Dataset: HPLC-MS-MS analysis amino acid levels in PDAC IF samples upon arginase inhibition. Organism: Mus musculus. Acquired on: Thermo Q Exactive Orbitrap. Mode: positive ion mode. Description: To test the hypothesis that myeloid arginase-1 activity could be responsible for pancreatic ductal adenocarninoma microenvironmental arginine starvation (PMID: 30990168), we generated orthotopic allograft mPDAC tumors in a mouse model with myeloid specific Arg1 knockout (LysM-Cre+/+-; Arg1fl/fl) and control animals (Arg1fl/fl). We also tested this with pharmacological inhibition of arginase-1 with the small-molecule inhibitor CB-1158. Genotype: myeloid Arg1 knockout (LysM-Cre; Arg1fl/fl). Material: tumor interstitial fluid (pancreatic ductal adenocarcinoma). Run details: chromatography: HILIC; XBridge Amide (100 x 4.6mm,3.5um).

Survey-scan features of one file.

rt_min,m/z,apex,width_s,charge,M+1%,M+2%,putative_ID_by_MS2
0.10,83.0603,1.0e7,11,-,-,-,
0.10,81.0447,4.5e6,29,-,-,-,
0.17,74.0964,6.1e6,9,1,4,-,
0.20,114.0662,1.0e6,15,-,-,-,
0.20,90.0549,8.5e5,15,-,-,-,
0.28,83.0603,1.0e7,17,-,-,-,
0.53,81.0448,4.4e6,5,-,-,-,
0.56,83.0603,1.1e7,20,-,-,-,
0.59,79.9897,1.4e6,15,-,-,-,
0.59,105.0423,1.1e6,95,-,-,-,
0.87,83.0603,1.0e7,14,-,-,-,
0.95,118.0862,9.7e5,188,-,-,-,C5H12NO2+
1.10,83.0603,1.1e7,14,-,-,-,
1.10,81.0448,4.8e6,6,-,-,-,
1.10,79.9897,1.5e6,17,-,-,-,
1.10,90.0549,8.8e5,51,-,-,-,
1.26,81.0448,4.0e6,6,-,-,-,
1.31,83.0603,1.1e7,8,-,-,-,
1.36,79.9897,1.4e6,20,-,-,-,
1.41,114.0662,9.1e5,87,-,-,-,
1.52,83.0603,1.1e7,34,-,-,-,
1.52,81.0447,4.5e6,25,-,-,-,
1.52,90.0549,8.6e5,31,-,-,-,
1.65,79.9897,1.4e6,11,-,-,-,
1.96,83.0603,9.9e6,6,-,-,-,
2.03,114.0662,8.6e5,17,-,-,-,
2.09,83.0603,1.1e7,26,-,-,-,
2.09,136.9401,2.1e6,76,-,-,-,
2.09,79.9897,1.4e6,22,-,-,-,
2.19,90.0549,8.7e5,22,-,-,-,
2.22,81.0448,4.5e6,15,-,-,-,
2.34,132.1019,1.8e6,59,-,-,-,
2.55,83.0603,1.0e7,17,-,-,-,
2.55,79.9897,1.3e6,22,-,-,-,
2.55,105.0423,1.0e6,59,-,-,-,
2.63,81.0448,4.5e6,53,-,-,-,
2.63,90.0549,8.7e5,28,-,-,-,
2.66,120.9662,1.3e6,78,-,-,-,
2.76,83.0603,1.0e7,8,-,-,-,
2.91,83.0603,1.0e7,23,-,-,-,
3.02,90.0549,8.5e5,9,-,-,-,
3.02,114.0662,8.2e5,19,-,-,-,
3.04,132.1019,1.8e6,26,-,-,-,
3.40,463.3314,9.0e5,9,1,31,5,
3.43,458.4198,5.8e6,13,1,29,4,C27H56NO4+
3.43,421.2845,8.4e5,9,1,30,5,
3.47,244.1906,1.1e6,11,1,14,-,
3.50,338.3414,1.9e7,11,1,24,2,
3.50,105.0423,2.7e6,7,1,5,-,
3.50,430.3893,1.6e6,11,1,27,4,
3.52,114.0662,9.3e5,120,-,-,-,
3.54,393.2856,1.3e8,11,1,23,3,
3.54,434.3118,6.3e7,11,1,24,3,C23H40N5O3+
3.54,414.2149,6.2e7,11,-,-,-,
3.54,398.2409,3.4e7,13,1,21,2,
3.54,376.2588,2.4e7,10,1,21,3,
3.54,376.3417,7.5e6,14,1,20,2,
3.54,64.0159,5.0e6,20,1,2,-,
3.54,352.3206,3.6e6,10,1,22,-,
3.54,79.9897,3.4e6,20,1,3,7,
3.54,359.3152,3.0e6,14,1,19,3,
3.54,336.3258,2.5e6,8,1,26,-,
3.54,354.3363,1.8e6,11,1,22,-,
3.54,397.2710,1.5e6,8,1,21,-,
3.54,386.2087,1.2e6,10,1,17,-,
3.54,381.2973,1.0e6,8,1,25,-,
3.57,418.3521,8.1e5,13,1,32,-,
3.59,411.2503,9.5e6,14,1,24,6,
3.61,390.3211,3.0e7,12,1,22,2,
3.61,83.0603,1.3e7,7,-,-,-,
3.61,373.2945,7.9e6,12,1,22,-,
3.61,355.2839,6.8e6,12,1,21,-,
3.61,395.2763,5.6e6,14,1,24,1,
3.61,281.1381,4.0e6,12,1,18,-,
3.61,119.0854,3.7e6,12,1,12,-,
3.64,415.2115,1.2e8,14,1,28,4,
3.64,432.2374,1.1e8,12,1,27,4,
3.64,453.1667,7.9e7,15,1,27,6,
3.64,135.0803,2.0e6,12,1,10,-,
3.64,431.3474,1.4e6,17,1,32,74,
3.64,348.3104,9.5e5,12,1,23,44,
3.66,473.2639,3.0e7,15,1,27,5,
3.66,437.1927,1.7e7,15,1,25,4,
3.66,450.3783,1.1e7,10,1,24,4,
3.66,471.3074,2.0e6,11,1,29,12,
3.66,375.3104,2.0e6,11,1,21,-,
3.66,357.2997,1.8e6,11,1,20,-,
3.66,362.2898,1.6e6,10,1,20,-,
3.66,455.3333,1.5e6,11,1,27,-,
3.66,392.3369,1.2e6,8,1,25,-,
3.66,384.3833,8.0e5,11,1,28,-,
3.68,387.1926,9.0e6,11,1,20,3,
3.68,404.2186,8.6e6,11,1,20,10,
3.68,387.1800,8.6e6,13,1,22,4,
3.71,404.2065,2.5e7,13,1,25,3,C22H30NO6+
3.71,425.1356,1.8e7,11,1,24,5,
3.71,409.1616,3.2e6,10,1,23,3,
3.71,425.1483,3.1e6,11,1,21,8,
3.71,409.1747,2.6e6,10,1,19,4,
3.71,408.3679,1.5e6,11,1,26,-,
